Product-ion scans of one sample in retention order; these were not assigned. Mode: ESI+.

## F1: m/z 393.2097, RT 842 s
# 质荷比	相对强度
89.0595	21
128.0505	20
144.0077	17
147.0770	19
156.1373	10
196.0948	56
202.1726	17
208.9067	22
233.0706	26
257.9076	9
293.1888	8
303.8549	10
312.8331	17
314.1560	7
319.2003	12
323.0579	29
331.7808	17
331.7967	9
333.8065	34
348.1805	34
348.2521	8
350.8688	24
371.2100	9
376.2626	32
376.8890	9
377.1946	17
377.7220	8
393.2077	100

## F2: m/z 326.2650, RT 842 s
# 质荷比	相对强度
113.9878	11
118.0888	23
120.8772	54
133.0599	36
140.1427	16
143.0002	100
143.0482	7
152.1046	19
152.9984	28
167.0674	50
174.9309	34
225.0454	48
225.0837	7
231.0386	35
233.1645	16
244.8948	6
251.1610	43
252.1582	22
258.8926	24
267.9161	56
269.0986	20
270.8401	61
293.1917	7
295.1512	51
295.1691	63
295.1969	16
309.2568	31
326.2632	46

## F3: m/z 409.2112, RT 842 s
# 质荷比	相对强度
90.9805	12
91.1093	10
97.0815	26
114.0565	45
121.9753	18
123.0419	12
123.1169	26
139.9650	33
157.9916	11
190.8098	11
206.8932	12
221.0764	44
265.9255	36
266.1457	11
274.9808	16
275.1648	12
279.0598	41
293.1685	17
296.7793	100
296.8219	14
301.0422	42
305.1176	13
315.0668	14
327.0060	71
351.8687	10
351.9415	14
362.2252	45
393.1929	33

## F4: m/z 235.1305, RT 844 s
# 质荷比	相对强度
84.9585	63
111.0424	63
149.9169	70
159.1179	100
159.1741	8
159.8628	44
186.9226	24
189.1918	29
196.9133	47
199.8892	32
221.0594	21

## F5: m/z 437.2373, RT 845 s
# 质荷比	相对强度
83.0477	19
123.9387	44
125.0574	52
150.0587	37
156.9529	60
177.0862	28
179.0714	100
185.1112	27
195.0983	22
196.1005	41
203.0628	18
231.0925	23
236.0766	12
266.9721	13
281.0894	19
283.0893	12
304.8750	12
305.1320	64
319.1636	38
369.0331	18
377.1880	54
381.2810	24
391.2433	19
393.1946	45
403.2639	17
403.2906	18
409.2012	53
420.7724	20

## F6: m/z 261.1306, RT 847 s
# 质荷比	相对强度
111.9319	1
133.9098	12
151.0206	1
152.9004	14
152.9548	1
180.0674	10
180.1121	1
242.9445	2
243.2463	14
261.1293	100

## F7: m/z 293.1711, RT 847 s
# 质荷比	相对强度
90.9741	70
91.0130	5
94.0387	76
94.0888	4
109.9795	39
123.0439	46
123.0720	6
123.0959	3
124.0876	100
124.1356	4
125.0180	17
162.8288	33
192.9930	12
194.8651	36
194.8923	8
206.1192	43
223.0947	28
226.9125	52
233.1130	33
261.1265	66
261.1741	5
264.1295	50
293.1705	34

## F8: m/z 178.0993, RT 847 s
# 质荷比	相对强度
68.9819	30
83.0855	100
84.9609	18
93.0679	20
93.0971	2
97.1333	3
100.1123	3
105.0714	21
120.9525	80
120.9974	4

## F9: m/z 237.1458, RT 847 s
# 质荷比	相对强度
83.0836	29
83.1025	4
84.9601	59
96.0513	10
132.9113	8
150.9130	100
150.9816	3
168.0549	5
195.9966	6

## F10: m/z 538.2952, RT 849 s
# 质荷比	相对强度
89.0594	8
94.0374	2
107.9532	1
155.0693	3
169.1189	1
180.0520	1
232.1053	2
235.0836	1
265.0701	2
344.9283	2
394.9803	1
409.2585	1
449.0778	3
451.8818	1
456.7129	4
474.7802	1
494.8722	2
501.5701	2
518.2775	1
521.3030	1
524.2734	1
536.1019	1
538.2972	100

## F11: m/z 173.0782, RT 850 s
# 质荷比	相对强度
79.9803	35
85.9458	45
93.9707	16
94.0958	5
96.9599	100
108.9930	56
109.0141	8
119.1527	24
130.9423	60
130.9767	5
146.0775	26
158.0934	72

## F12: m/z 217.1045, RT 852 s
# 质荷比	相对强度
80.9481	29
82.0788	7
85.0291	77
85.0556	9
98.9856	56
99.0248	4
99.0560	2
102.0535	18
144.9068	24
175.0460	15
217.1035	100

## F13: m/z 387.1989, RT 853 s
# 质荷比	相对强度
63.0364	3
64.9783	15
64.9936	3
99.0533	33
99.0808	2
99.1011	1
145.0177	7
151.0338	16
197.9347	2
261.1426	16
281.8885	2
294.2066	10
300.8418	4
303.9823	12
329.0659	2
341.8649	9
354.1924	30
354.2998	1
358.1556	11
358.1913	2
359.1776	20
371.6542	11
375.0074	1
387.1994	100

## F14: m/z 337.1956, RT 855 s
# 质荷比	相对强度
81.0687	17
82.9446	32
99.0802	9
99.1257	1
123.0419	22
123.0692	3
151.0728	10
162.0347	14
162.0590	2
176.0661	22
176.1058	2
221.1111	2
222.8797	11
222.8994	4
233.8982	5
241.9490	8
241.9855	1
250.0126	9
251.1497	27
251.1969	1
275.1607	10
278.1459	11
291.1172	17
307.1490	13
307.1877	39
307.2375	2
321.6982	3
337.1982	100

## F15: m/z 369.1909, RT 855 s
# 质荷比	相对强度
60.9490	9
69.0346	62
69.1029	15
80.0234	27
87.1030	11
131.0583	100
152.9855	23
163.0996	29
214.9118	25
217.8743	10
237.1094	94
258.1209	67
271.2021	48
278.8289	23
279.1189	13
279.1503	14
295.1520	39
309.0595	28
319.7613	9
321.3118	8
324.2144	72
331.1520	48
331.8465	8
345.0129	19
351.1563	24
351.2739	39
352.1236	15
352.2474	27

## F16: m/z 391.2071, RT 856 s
# 质荷比	相对强度
107.0856	45
115.0735	51
115.1086	5
136.0628	5
179.0664	49
205.1223	31
208.8940	35
217.0792	69
223.7678	11
235.0919	19
242.1186	55
249.1398	15
274.0067	7
277.1132	8
331.1495	12
331.8511	16
347.1824	45
347.2229	41
374.0101	18
375.2505	4
378.6700	13
378.8042	13
391.2089	100

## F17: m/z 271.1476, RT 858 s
# 质荷比	相对强度
88.0750	28
97.0991	15
127.1112	38
127.1283	12
157.9503	18
175.0139	63
213.2440	10
215.1408	100
235.1077	8
236.2401	17
257.1498	72
263.8121	8
271.1444	22

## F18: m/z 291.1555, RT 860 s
# 质荷比	相对强度
86.9547	38
86.9828	4
96.9376	13
111.0121	36
111.0320	13
111.0575	3
112.0380	35
112.0649	3
112.0994	2
119.0965	9
120.1190	9
148.0738	31
148.1316	2
164.9195	30
164.9850	2
218.1294	30
253.9771	9
259.8199	9
275.1540	13
291.1531	100

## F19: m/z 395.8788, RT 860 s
# 质荷比	相对强度
82.0664	16
83.0478	56
89.0587	52
90.9740	22
178.1154	17
185.0250	13
210.1797	38
237.0752	44
240.8907	19
261.0656	19
265.1906	16
275.1789	32
281.1373	42
298.1575	22
323.1786	41
334.1917	36
338.1633	12
347.8331	11
351.2632	36
359.8805	20
380.0497	88
380.1059	10
395.8778	100

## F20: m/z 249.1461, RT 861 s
# 质荷比	相对强度
84.9595	100
85.0245	5
85.1111	12
95.0850	46
97.0296	69
97.0716	6
162.9182	46
186.9083	54
193.1045	45
207.1895	92
207.2287	10
209.9299	57
216.9451	7
217.0919	7
224.1955	83
224.2367	8

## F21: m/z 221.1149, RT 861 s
# 质荷比	相对强度
91.0553	100
91.1018	6
93.9752	67
94.0060	5
97.9435	34
119.0851	56
119.1155	6
119.1482	2
120.9872	47
121.0114	9
135.9092	74
135.9606	3
137.9643	82
138.0180	3
145.0958	52
145.1301	5
145.1656	3
149.0203	25
151.9249	47
164.0818	71
164.1371	4
166.0576	28
166.0822	5
174.8770	13
183.8202	7
184.8842	58
203.1239	36
206.8234	8

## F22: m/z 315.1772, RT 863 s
# 质荷比	相对强度
72.9415	21
102.0908	43
110.1033	29
127.8619	3
143.9518	2
164.2039	5
165.8725	15
204.8859	12
212.0764	43
212.1198	3
212.1404	3
218.1157	7
228.1140	12
262.2485	24
286.1768	3
315.1768	100

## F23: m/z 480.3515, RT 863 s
# 质荷比	相对强度
73.0283	12
86.0073	2
205.1060	5
217.0617	7
225.0834	5
239.1190	7
260.9285	10
280.1931	10
287.9568	10
304.0439	8
305.6844	3
335.1826	4
335.8322	1
367.1541	9
376.8510	7
392.1136	10
404.4179	3
421.1866	11
423.2329	4
424.2375	1
435.1694	9
435.2268	4
435.3762	1
435.7150	3
436.9995	3
452.2693	8
462.7539	3
480.3531	100

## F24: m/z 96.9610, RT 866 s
# 质荷比	相对强度
67.9886	12
83.0472	35
83.6313	32
92.0781	100

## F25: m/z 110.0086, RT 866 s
# 质荷比	相对强度
67.9369	79
67.9837	4
68.9355	54
68.9504	11
68.9817	100
68.9964	23
69.0193	9
70.9403	8
81.0173	40
81.0696	3
92.0465	54
92.0782	7
92.0916	5

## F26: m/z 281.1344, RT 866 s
# 质荷比	相对强度
89.0582	100
89.0999	4
113.9396	3
122.8688	8
133.0848	40
133.1262	4
136.0579	4
137.0955	20
149.0548	75
149.0907	7
149.1102	5
149.1405	3
150.0906	36
181.0525	64
181.1073	5
183.0333	4
204.9038	19
204.9210	11
212.9473	16
214.8564	32
221.1163	4
240.9986	2
246.8942	46
246.9619	4
247.0217	44

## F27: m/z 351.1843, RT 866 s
# 质荷比	相对强度
80.9478	47
121.1040	10
133.0996	18
158.9596	19
167.0705	7
174.0569	29
174.0811	5
179.0682	43
181.0896	13
210.0797	100
210.1425	6
235.1270	67
255.1170	27
258.8464	21
259.2903	9
266.1066	34
275.2106	20
276.2108	28
280.8930	65
286.8429	59
286.9131	4
288.1342	50
288.1720	9
291.1574	79
321.1673	36
333.1593	20
335.9827	8

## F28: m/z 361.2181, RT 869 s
# 质荷比	相对强度
130.0456	12
131.0365	4
131.0792	1
151.8403	1
167.0359	3
178.8876	7
178.9473	1
233.2548	1
233.8024	2
241.0347	5
242.2505	2
243.2485	4
262.0155	6
264.2265	1
275.2319	1
277.1378	11
289.1315	2
295.0513	5
303.3152	1
305.0742	4
317.1667	1
319.1874	12
323.6506	3
343.6574	2
359.3437	4
361.2177	100

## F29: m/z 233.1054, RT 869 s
# 质荷比	相对强度
76.0616	10
84.9602	100
95.0838	47
113.0932	49
114.0636	24
151.0048	87
151.0410	9
153.0711	9
174.9672	27
175.1061	20
177.0939	5
192.1468	60

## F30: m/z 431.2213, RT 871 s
# 质荷比	相对强度
66.0065	9
83.0097	14
90.9753	27
108.0408	34
158.9624	9
217.1052	17
219.0415	8
219.1002	10
242.9460	14
253.1024	11
267.1149	16
288.9476	11
298.8193	11
309.0744	3
313.1921	3
323.3517	4
325.1905	4
329.7399	3
358.0713	3
367.4237	5
369.7474	7
389.2200	11
394.9582	5
395.1726	3
395.2111	4
413.2489	15
431.2253	100

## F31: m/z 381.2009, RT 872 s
# 质荷比	相对强度
109.0040	21
131.0891	100
137.0461	45
149.1217	54
153.8170	54
177.0897	31
178.0595	19
181.0818	48
191.1080	52
193.0892	44
201.0184	55
204.9557	69
204.9862	10
209.1309	75
224.1622	38
225.2587	37
230.1046	34
237.1072	34
250.1022	84
253.0795	89
253.1354	35
256.9952	19
286.2692	27
312.9714	20
320.1468	62
335.1960	27
365.1959	55
367.3284	83

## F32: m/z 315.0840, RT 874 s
# 质荷比	相对强度
62.9822	100
97.0620	31
102.0914	37
125.0976	7
158.1345	34
173.1297	10
196.1766	28
208.9083	24
221.7849	21
226.8542	69
227.8951	24
235.1982	16
241.8390	10
255.1553	80
311.2974	13

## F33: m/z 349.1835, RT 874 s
# 质荷比	相对强度
75.0422	26
75.0796	3
80.0231	25
89.0581	34
90.9759	31
107.0488	17
123.0391	6
125.0932	34
125.1424	2
137.0952	29
137.1273	3
148.8822	4
163.1092	7
179.1018	13
209.0773	25
231.0919	3
251.0369	26
251.1242	2
269.8456	26
269.8874	3
276.0950	18
281.9474	6
291.1522	8
317.1387	3
319.1514	5
319.8753	11
332.3047	8
349.1863	100

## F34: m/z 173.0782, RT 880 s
# 质荷比	相对强度
72.9374	100
85.9435	50
92.9017	21
96.9584	65
103.0025	26
113.9384	41
132.9013	88
132.9269	17
132.9509	6
158.0927	29
167.8624	41

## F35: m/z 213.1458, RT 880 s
# 质荷比	相对强度
83.0855	34
83.1041	5
85.0641	21
97.0661	66
97.0956	4
97.1110	4
101.0955	5
122.9559	8
140.9197	40
153.0201	43
153.0496	5
154.9753	51
155.0229	3
181.0810	39
181.8816	11
213.1424	100

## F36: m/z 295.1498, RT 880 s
# 质荷比	相对强度
81.0695	56
81.1012	4
82.9426	24
90.0691	33
90.9334	4
91.9783	17
95.0447	100
98.9460	48
98.9903	5
120.9530	38
152.0185	29
159.0475	75
159.1039	7
179.1064	77
184.0341	22
222.1519	62
223.0883	85
236.8506	41
244.7390	19
248.0409	30
249.0164	12
277.1201	60
278.7792	13
278.7971	4

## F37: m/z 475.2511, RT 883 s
# 质荷比	相对强度
73.0276	19
90.9759	5
127.1099	4
138.9637	10
178.1112	5
187.0059	8
260.8994	2
275.0385	2
306.1754	5
309.9753	10
310.9918	5
319.0812	7
326.8969	10
344.0092	3
352.3618	29
359.1867	4
360.1465	14
374.8106	12
414.0369	9
431.4899	3
445.2067	6
456.1364	15
458.2133	4
463.1267	2
475.2500	100

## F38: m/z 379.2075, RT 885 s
# 质荷比	相对强度
66.9427	7
101.0599	46
116.0524	43
173.8713	6
177.9531	17
181.0447	50
181.0803	7
192.0671	23
194.1190	43
208.1009	16
244.1984	7
244.8694	44
253.8950	41
264.1571	16
264.8917	11
277.1395	64
279.0924	18
283.3341	21
305.1335	28
313.2497	55
317.1725	39
317.8517	8
319.9765	8
322.1701	14
347.2157	14
352.1724	23
359.1965	23
379.2063	100

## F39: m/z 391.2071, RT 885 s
# 质荷比	相对强度
80.9468	39
162.0997	47
169.0798	66
191.0310	33
207.0988	27
211.0888	34
213.0882	16
226.1909	8
251.1189	19
263.1237	26
272.3352	10
279.8024	35
286.9113	8
289.1259	15
291.1565	19
329.2051	19
348.8516	12
349.4268	10
350.0758	4
360.1858	8
361.1996	39
373.3888	5
374.9334	17
391.2083	100

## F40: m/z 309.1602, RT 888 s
# 质荷比	相对强度
69.0321	32
70.9803	15
76.0206	19
82.0704	5
83.8976	7
92.0378	8
94.0264	33
94.0546	4
99.0435	28
160.8699	9
181.0808	28
183.0286	9
184.8866	22
198.0815	41
198.1256	3
213.0581	14
218.2611	6
220.1033	20
237.1185	3
238.0338	10
249.1420	22
249.9015	4
251.9490	6
265.1020	3
282.2020	17
291.1173	26
293.9905	6
309.1647	100

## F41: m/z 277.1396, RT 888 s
# 质荷比	相对强度
65.8965	3
95.0847	87
95.1116	6
101.0587	100
101.0885	9
103.0816	22
107.0826	73
124.9898	69
145.0146	78
145.0547	5
173.0453	33
205.1404	24
233.2867	5
244.0136	15
249.1800	17

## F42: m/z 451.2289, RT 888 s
# 质荷比	相对强度
133.0977	44
180.0740	23
186.2300	7
192.1731	6
223.0872	12
235.1302	28
241.9289	16
246.8787	23
263.1231	11
264.1270	19
290.9215	14
295.1480	14
322.1301	13
322.6831	7
332.1863	8
335.1430	9
341.0968	17
348.0428	8
349.1945	20
369.8170	7
394.1569	33
395.1735	21
395.2072	7
404.8094	14
415.1503	10
417.8011	6
422.0482	10
451.2343	100

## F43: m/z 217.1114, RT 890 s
# 质荷比	相对强度
80.9478	62
92.9885	6
101.0591	50
104.8977	6
106.0844	31
136.9276	100
136.9489	18
139.0267	19
146.9325	43

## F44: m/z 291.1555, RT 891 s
# 质荷比	相对强度
64.9740	9
80.9475	30
80.9866	3
100.9067	6
123.0395	36
127.8974	17
145.0470	12
147.1257	12
148.9811	35
155.0652	26
157.1759	32
160.1318	20
170.9715	2
172.8640	19
176.9239	1
187.9016	13
221.0232	3
225.1334	6
257.1489	40
262.0183	8
291.1561	100

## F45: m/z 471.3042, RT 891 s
# 质荷比	相对强度
72.0798	24
74.0574	37
86.0974	47
102.0912	85
106.0340	8
133.9678	6
140.1214	22
146.9093	15
183.1069	12
183.8864	10
200.9511	30
221.1162	17
276.9219	33
289.8968	16
298.1337	11
338.1635	7
341.2744	31
350.8353	32
354.1279	11
356.9942	22
368.9512	16
370.4460	14
384.8950	24
390.2881	9
396.2884	7
413.4105	5
453.2176	22
471.3019	100

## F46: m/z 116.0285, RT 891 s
# 质荷比	相对强度
75.0004	100
75.0206	7
78.0460	27
86.0183	68
86.0415	8

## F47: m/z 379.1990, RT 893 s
# 质荷比	相对强度
80.9463	66
94.0354	19
95.0086	69
97.0992	42
112.0758	19
112.8937	26
123.0382	100
133.0639	63
137.0054	32
139.0825	84
153.0497	40
163.0714	79
169.0147	53
181.0813	46
184.8892	24
205.1175	74
229.1572	66
238.2116	34
241.0733	42
251.1253	32
278.1046	45
302.1322	54
323.2674	81
349.1555	58
352.3195	27
361.2311	80
363.2592	54
379.2027	55

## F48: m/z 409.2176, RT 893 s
# 质荷比	相对强度
80.9465	30
95.9963	28
104.0178	97
124.8978	36
137.8370	17
145.9595	40
158.0440	30
202.1045	86
202.1299	32
204.9565	78
216.9310	33
216.9461	15
253.1390	56
268.2335	18
271.1700	27
271.2780	17
294.8971	19
301.2830	15
306.8500	37
349.1835	72
351.1769	32
378.2298	18
391.1252	36
391.2032	86
391.8599	18
393.2245	65
399.8696	36
409.2156	100

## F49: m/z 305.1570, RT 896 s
# 质荷比	相对强度
81.0690	13
90.9736	6
106.0190	5
115.9012	1
157.8963	12
157.9388	1
157.9694	1
159.0135	14
194.8728	1
203.8622	3
229.8261	4
229.9009	4
235.7322	2
245.2816	1
265.1935	6
266.0198	3
275.1660	3
305.1600	100

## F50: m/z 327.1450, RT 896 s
# 质荷比	相对强度
71.0852	59
85.9965	25
121.0643	91
123.0392	29
148.1273	7
148.1906	7
172.9944	49
193.0563	79
193.0955	6
193.1143	6
197.1621	100
212.9781	17
216.9868	34
223.1251	35
242.9446	25
243.1161	37
253.8773	6
254.1348	60
268.2755	43
290.2385	15
293.1732	79
293.2272	7
300.9902	12
305.8355	11
309.1449	38
309.2029	6
317.1230	21
327.1497	47

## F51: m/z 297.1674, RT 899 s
# 质荷比	相对强度
80.9464	77
80.9863	4
85.0630	100
85.1065	5
86.0582	36
124.0309	13
124.0486	55
125.0929	33
137.0682	10
145.1928	3
145.9069	20
150.0985	27
155.0294	10
161.0180	40
180.8427	8
182.1226	45
189.0313	27
189.0563	4
195.0707	53
202.1022	31
202.1351	5
224.0904	16
236.7481	7
254.1412	31
271.0723	50

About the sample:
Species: Homo sapiens
Mass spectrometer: 6540 Q-TOF LC/MS
Material: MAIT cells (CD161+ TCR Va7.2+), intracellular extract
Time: 16 h
Treatment: IL-12/IL-18 cytokines
Data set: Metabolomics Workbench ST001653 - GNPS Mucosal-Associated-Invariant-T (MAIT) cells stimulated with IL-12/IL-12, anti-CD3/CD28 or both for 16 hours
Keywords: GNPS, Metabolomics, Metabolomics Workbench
